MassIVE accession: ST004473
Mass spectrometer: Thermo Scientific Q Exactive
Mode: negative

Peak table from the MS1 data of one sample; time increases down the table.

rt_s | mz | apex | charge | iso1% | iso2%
403 | 251.115 | 7.7e4 | - | - | -
403 | 925.012 | 6.1e4 | - | - | -
403 | 890.011 | 5.7e4 | - | - | -
404 | 800.008 | 1.2e5 | - | - | -
404 | 926.344 | 1.1e5 | - | - | -
404 | 835.509 | 6.4e4 | - | - | -
406 | 249.978 | 4.1e4 | - | - | -
407 | 804.003 | 9.3e4 | - | - | -
407 | 982.010 | 4.7e4 | - | - | -
407 | 839.672 | 4.5e4 | - | - | -
408 | 70.927 | 1.2e5 | - | - | -
408 | 676.334 | 1.2e5 | - | - | -
408 | 729.338 | 1.0e5 | - | - | -
408 | 390.987 | 9.4e4 | - | - | -
408 | 604.331 | 7.7e4 | - | - | -
408 | 819.673 | 6.5e4 | - | - | -
408 | 893.006 | 6.0e4 | - | - | -
408 | 187.039 | 5.1e4 | - | - | -
410 | 766.005 | 1.4e5 | - | - | -
410 | 554.657 | 1.4e5 | - | - | -
410 | 149.024 | 8.7e4 | - | - | -
410 | 519.321 | 8.3e4 | - | - | -
411 | 296.617 | 1.4e5 | - | - | -
411 | 464.486 | 5.0e4 | - | - | -
411 | 93.035 | 4.5e4 | - | - | -
413 | 514.661 | 1.7e5 | - | - | -
413 | 642.330 | 1.6e5 | - | - | -
413 | 639.667 | 1.2e5 | - | - | -
413 | 447.985 | 9.3e4 | - | - | -
414 | 241.031 | 1.6e5 | - | - | -
414 | 768.002 | 1.2e5 | - | - | -
414 | 695.667 | 8.2e4 | - | - | -
414 | 870.679 | 8.0e4 | - | - | -
414 | 243.028 | 6.4e4 | - | - | -
414 | 478.660 | 5.4e4 | - | - | -
416 | 515.327 | 1.9e5 | - | - | -
416 | 464.321 | 1.8e5 | - | - | -
416 | 802.671 | 1.4e5 | - | - | -
416 | 252.055 | 7.4e4 | - | - | -
416 | 171.056 | 6.8e4 | - | - | -
417 | 445.322 | 3.2e5 | - | - | -
417 | 802.005 | 1.7e5 | - | - | -
417 | 658.666 | 1.6e5 | - | - | -
417 | 360.977 | 1.6e5 | - | - | -
417 | 443.325 | 1.5e5 | - | - | -
417 | 764.674 | 1.3e5 | - | - | -
417 | 278.477 | 1.2e5 | - | - | -
417 | 589.326 | 1.2e5 | - | - | -
417 | 979.347 | 9.9e4 | - | - | -
417 | 486.496 | 8.7e4 | - | - | -
417 | 980.678 | 8.5e4 | - | - | -
417 | 945.510 | 8.3e4 | - | - | -
417 | 355.485 | 7.6e4 | - | - | -
417 | 656.669 | 7.3e4 | - | - | -
417 | 835.510 | 6.9e4 | - | - | -
417 | 540.497 | 6.3e4 | - | - | -
418 | 693.337 | 3.8e5 | - | - | -
418 | 696.665 | 3.7e5 | - | - | -
418 | 783.007 | 3.2e5 | 1 | 49 | 96
418 | 553.325 | 3.2e5 | - | - | -
418 | 623.997 | 3.0e5 | - | - | -
418 | 487.494 | 3.0e5 | - | - | -
418 | 426.323 | 2.9e5 | - | - | -
418 | 692.671 | 2.8e5 | - | - | -
418 | 697.331 | 2.8e5 | - | - | -
418 | 300.984 | 2.7e5 | - | - | -
418 | 428.320 | 2.7e5 | - | - | -
418 | 543.493 | 2.5e5 | - | - | -
418 | 501.653 | 2.3e5 | - | - | -
418 | 481.323 | 2.3e5 | - | - | -
418 | 697.996 | 2.2e5 | - | - | -
418 | 553.991 | 2.2e5 | - | - | -
418 | 406.991 | 2.2e5 | - | - | -
418 | 519.987 | 2.1e5 | - | - | -
418 | 359.979 | 2.1e5 | - | - | -
418 | 479.991 | 1.9e5 | - | - | -
418 | 640.333 | 1.9e5 | - | - | -
418 | 570.993 | 1.8e5 | - | - | -
418 | 550.662 | 1.8e5 | - | - | -
418 | 178.051 | 1.7e5 | - | - | -
418 | 659.332 | 1.7e5 | - | - | -
418 | 459.994 | 1.6e5 | - | - | -
418 | 479.326 | 1.6e5 | - | - | -
418 | 834.012 | 1.6e5 | - | - | -
418 | 333.477 | 1.6e5 | - | - | -
418 | 410.652 | 1.6e5 | - | - | -
418 | 677.665 | 1.5e5 | - | - | -
418 | 657.335 | 1.5e5 | - | - | -
418 | 587.995 | 1.5e5 | - | - | -
418 | 408.655 | 1.5e5 | - | - | -
418 | 604.997 | 1.4e5 | - | - | -
418 | 730.669 | 1.3e5 | - | - | -
418 | 678.331 | 1.3e5 | - | - | -
418 | 606.329 | 1.3e5 | - | - | -
418 | 944.677 | 1.3e5 | 3 | 105 | -
418 | 786.335 | 1.3e5 | - | - | -
418 | 571.992 | 1.2e5 | - | - | -
418 | 927.009 | 1.2e5 | - | - | -
418 | 675.003 | 1.2e5 | 1 | 58 | -
418 | 836.509 | 1.2e5 | - | - | -
418 | 917.509 | 1.1e5 | - | - | -
418 | 942.015 | 1.1e5 | - | - | -
418 | 871.344 | 1.1e5 | - | - | -
418 | 661.329 | 1.1e5 | - | - | -
418 | 980.013 | 1.0e5 | - | - | -
418 | 643.662 | 9.7e4 | - | - | -
418 | 876.004 | 9.2e4 | - | - | -
418 | 943.346 | 8.6e4 | - | - | -
418 | 698.662 | 8.3e4 | - | - | -
418 | 231.953 | 8.2e4 | - | - | -
418 | 607.660 | 7.7e4 | - | - | -
418 | 330.980 | 7.2e4 | - | - | -
418 | 749.001 | 7.2e4 | - | - | -
420 | 276.480 | 3.8e5 | - | - | -
420 | 352.989 | 3.6e5 | - | - | -
420 | 146.967 | 3.5e5 | - | - | -
420 | 427.654 | 3.4e5 | - | - | -
420 | 172.098 | 3.3e5 | - | - | -
420 | 444.656 | 3.3e5 | - | - | -
420 | 438.485 | 3.3e5 | - | - | -
420 | 434.491 | 3.2e5 | - | - | -
420 | 426.988 | 3.2e5 | - | - | -
420 | 836.675 | 3.2e5 | 3 | 123 | -
420 | 552.659 | 3.0e5 | - | - | -
420 | 500.988 | 3.0e5 | - | - | -
420 | 275.481 | 2.9e5 | - | - | -
420 | 385.482 | 2.8e5 | - | - | -
420 | 446.653 | 2.8e5 | - | - | -
420 | 596.496 | 2.7e5 | - | - | -
420 | 380.489 | 2.4e5 | - | - | -
420 | 622.998 | 2.3e5 | - | - | -
420 | 595.498 | 2.2e5 | - | - | -
420 | 326.487 | 2.2e5 | - | - | -
420 | 413.981 | 2.1e5 | - | - | -
420 | 458.996 | 1.8e5 | - | - | -
420 | 640.998 | 1.8e5 | - | - | -
420 | 429.651 | 1.6e5 | - | - | -
420 | 766.670 | 1.6e5 | - | - | -
420 | 541.496 | 1.6e5 | - | - | -
420 | 588.661 | 1.5e5 | - | - | -
420 | 677.001 | 1.5e5 | 1 | 53 | 86
420 | 765.338 | 1.5e5 | - | - | -
420 | 872.675 | 1.5e5 | - | - | -
420 | 943.014 | 1.4e5 | - | - | -
420 | 605.663 | 1.4e5 | - | - | -
420 | 834.677 | 1.3e5 | 3 | 104 | -
420 | 621.001 | 1.2e5 | - | - | -
420 | 781.009 | 1.2e5 | - | - | -
420 | 147.066 | 1.2e5 | - | - | -
420 | 728.671 | 1.2e5 | 3 | 92 | -
420 | 178.950 | 1.2e5 | - | - | -
420 | 196.973 | 1.2e5 | - | - | -
420 | 534.992 | 1.1e5 | - | - | -
420 | 176.952 | 1.1e5 | - | - | -
420 | 483.320 | 1.0e5 | - | - | -
420 | 623.331 | 1.0e5 | - | - | -
420 | 143.970 | 9.6e4 | - | - | -
420 | 944.511 | 8.9e4 | 2 | 150 | -
420 | 141.973 | 8.9e4 | - | - | -
420 | 586.664 | 8.8e4 | - | - | -
420 | 194.976 | 8.7e4 | - | - | -
420 | 978.015 | 8.6e4 | - | - | -
420 | 254.971 | 7.8e4 | - | - | -
420 | 820.337 | 7.5e4 | - | - | -
420 | 201.967 | 7.3e4 | - | - | -
420 | 649.499 | 7.0e4 | - | - | -
420 | 180.947 | 5.4e4 | - | - | -
421 | 252.974 | 4.0e5 | - | - | -
421 | 466.984 | 3.9e5 | - | - | -
421 | 838.672 | 3.7e5 | 3 | 80 | -
421 | 513.996 | 3.5e5 | - | - | -
421 | 516.658 | 3.3e5 | 3 | 95 | -
421 | 551.994 | 3.3e5 | - | - | -
421 | 597.495 | 3.0e5 | - | - | -
421 | 445.987 | 3.0e5 | - | - | -
421 | 496.994 | 2.9e5 | - | - | -
421 | 514.994 | 2.9e5 | - | - | -
421 | 835.344 | 2.6e5 | 1 | 20 | -
421 | 480.657 | 2.6e5 | - | - | -
421 | 277.478 | 2.6e5 | - | - | -
421 | 551.328 | 2.6e5 | - | - | -
421 | 481.988 | 2.5e5 | - | - | -
421 | 428.985 | 2.5e5 | - | - | -
421 | 784.338 | 2.4e5 | - | - | -
421 | 443.991 | 2.4e5 | - | - | -
421 | 274.483 | 2.4e5 | - | - | -
421 | 409.321 | 2.3e5 | - | - | -
421 | 569.995 | 2.3e5 | - | - | -
421 | 304.978 | 2.3e5 | - | - | -
421 | 542.494 | 2.1e5 | - | - | -
421 | 622.000 | 2.1e5 | - | - | -
421 | 785.669 | 2.1e5 | - | - | -
421 | 405.992 | 2.0e5 | - | - | -
421 | 439.484 | 2.0e5 | 1 | 40 | -
421 | 730.003 | 2.0e5 | 1 | 41 | 80
421 | 944.012 | 2.0e5 | 1 | 67 | 85
421 | 660.663 | 2.0e5 | - | - | -
421 | 462.324 | 1.9e5 | - | - | -
421 | 803.337 | 1.8e5 | - | - | -
421 | 447.319 | 1.8e5 | - | - | -
